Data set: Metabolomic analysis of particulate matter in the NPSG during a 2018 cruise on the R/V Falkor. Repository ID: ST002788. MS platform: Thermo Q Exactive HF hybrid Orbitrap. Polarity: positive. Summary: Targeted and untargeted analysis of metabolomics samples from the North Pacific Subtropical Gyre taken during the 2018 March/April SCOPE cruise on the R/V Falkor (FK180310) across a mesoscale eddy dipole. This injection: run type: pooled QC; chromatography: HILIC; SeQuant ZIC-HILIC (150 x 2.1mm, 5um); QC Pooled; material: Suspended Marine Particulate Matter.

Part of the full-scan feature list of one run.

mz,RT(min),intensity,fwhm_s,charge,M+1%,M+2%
260.149,5.54,1.5e5,451,-,-,-
241.107,5.54,1.1e5,265,-,-,-
163.112,5.54,9.3e4,310,-,-,-
332.170,5.54,7.6e4,430,-,-,-
237.911,5.54,5.8e4,14,-,-,-
185.117,5.55,1.4e5,422,-,-,-
242.139,5.55,9.3e4,380,-,-,-
239.164,5.55,8.5e4,416,-,-,-
494.296,5.55,6.9e4,10,-,-,-
113.071,5.55,6.0e4,14,-,-,-
289.165,5.55,5.5e4,19,-,-,-
317.159,5.55,4.8e4,5,-,-,-
399.200,5.57,8.0e4,186,-,-,-
257.138,5.58,1.3e5,354,-,-,-
167.143,5.58,7.0e4,288,-,-,-
332.243,5.60,8.6e4,55,-,-,-
183.113,5.60,8.3e4,6,-,-,-
209.154,5.60,8.2e4,343,-,-,-
153.127,5.60,8.1e4,367,-,-,-
165.127,5.60,7.4e4,366,-,-,-
268.155,5.60,6.5e4,16,-,-,-
243.123,5.61,1.8e5,355,-,-,-
308.170,5.61,1.7e5,344,-,-,-
244.155,5.61,1.3e5,438,-,-,-
135.081,5.61,1.2e5,435,-,-,-
152.107,5.61,1.2e5,265,-,-,-
301.165,5.61,1.2e5,344,-,-,-
193.155,5.61,1.1e5,18,-,-,-
228.160,5.61,9.0e4,393,-,-,-
434.239,5.61,7.9e4,260,-,-,-
424.254,5.61,7.4e4,59,-,-,-
106.066,5.61,7.0e4,136,-,-,-
251.164,5.61,6.6e4,290,-,-,-
273.170,5.61,6.3e4,100,-,-,-
83.050,5.61,5.5e4,19,-,-,-
105.070,5.63,1.6e5,423,-,-,-
283.154,5.63,1.3e5,298,-,-,-
343.174,5.63,1.2e5,264,-,-,-
369.189,5.63,8.7e4,248,-,-,-
112.084,5.63,8.4e4,376,-,-,-
325.201,5.63,7.8e4,299,-,-,-
358.222,5.63,7.7e4,81,-,-,-
175.112,5.63,7.7e4,18,-,-,-
226.107,5.63,7.5e4,185,-,-,-
478.301,5.63,7.0e4,45,-,-,-
202.108,5.63,7.0e4,216,-,-,-
114.103,5.63,6.9e4,69,-,-,-
295.152,5.63,6.8e4,88,-,-,-
383.205,5.63,6.6e4,25,-,-,-
306.227,5.63,6.5e4,51,-,-,-
119.069,5.63,5.7e4,9,-,-,-
294.155,5.63,5.4e4,7,-,-,-
244.118,5.63,5.2e4,18,-,-,-
123.117,5.64,2.3e5,375,-,-,-
322.186,5.64,2.3e5,477,-,-,-
283.115,5.64,1.6e5,265,-,-,-
213.149,5.64,1.4e5,416,-,-,-
341.157,5.64,1.2e5,256,-,-,-
313.163,5.64,1.1e5,282,-,-,-
269.175,5.64,1.0e5,130,-,-,-
197.154,5.64,9.2e4,327,-,-,-
151.148,5.64,8.2e4,183,-,-,-
325.163,5.64,8.2e4,280,-,-,-
357.191,5.64,7.7e4,322,-,-,-
335.190,5.64,7.2e4,83,-,-,-
299.185,5.64,7.2e4,20,-,-,-
319.195,5.64,7.1e4,118,-,-,-
207.138,5.64,6.3e4,186,-,-,-
354.212,5.64,6.0e4,13,-,-,-
96.089,5.64,5.7e4,9,-,-,-
243.207,5.64,5.3e4,7,-,-,-
397.184,5.64,5.1e4,6,-,-,-
95.025,5.66,1.5e5,518,-,-,-
357.099,5.66,1.5e5,324,-,-,-
213.112,5.66,1.4e5,412,-,-,-
301.126,5.66,8.1e4,279,-,-,-
329.196,5.66,7.9e4,37,-,-,-
185.154,5.66,7.4e4,320,-,-,-
275.149,5.66,7.2e4,171,-,-,-
464.845,5.66,6.6e4,55,-,-,-
295.190,5.66,6.1e4,18,-,-,-
276.144,5.67,1.9e5,360,-,-,-
241.144,5.67,1.9e5,417,-,-,-
229.144,5.67,1.6e5,354,-,-,-
119.086,5.67,1.6e5,172,-,-,-
269.137,5.67,1.6e5,400,-,-,-
255.122,5.67,1.5e5,284,-,-,-
408.223,5.67,1.2e5,177,-,-,-
117.756,5.67,1.2e5,18,-,-,-
272.149,5.67,9.8e4,203,-,-,-
87.094,5.67,7.5e4,16,-,-,-
368.228,5.67,7.1e4,142,-,-,-
448.254,5.67,7.1e4,172,-,-,-
247.167,5.67,6.3e4,233,-,-,-
237.111,5.67,6.3e4,29,-,-,-
276.217,5.67,5.7e4,31,-,-,-
165.091,5.69,2.2e5,431,-,-,-
276.196,5.69,2.0e5,363,-,-,-
176.139,5.69,1.8e5,18,-,-,-
271.115,5.69,1.5e5,339,-,-,-
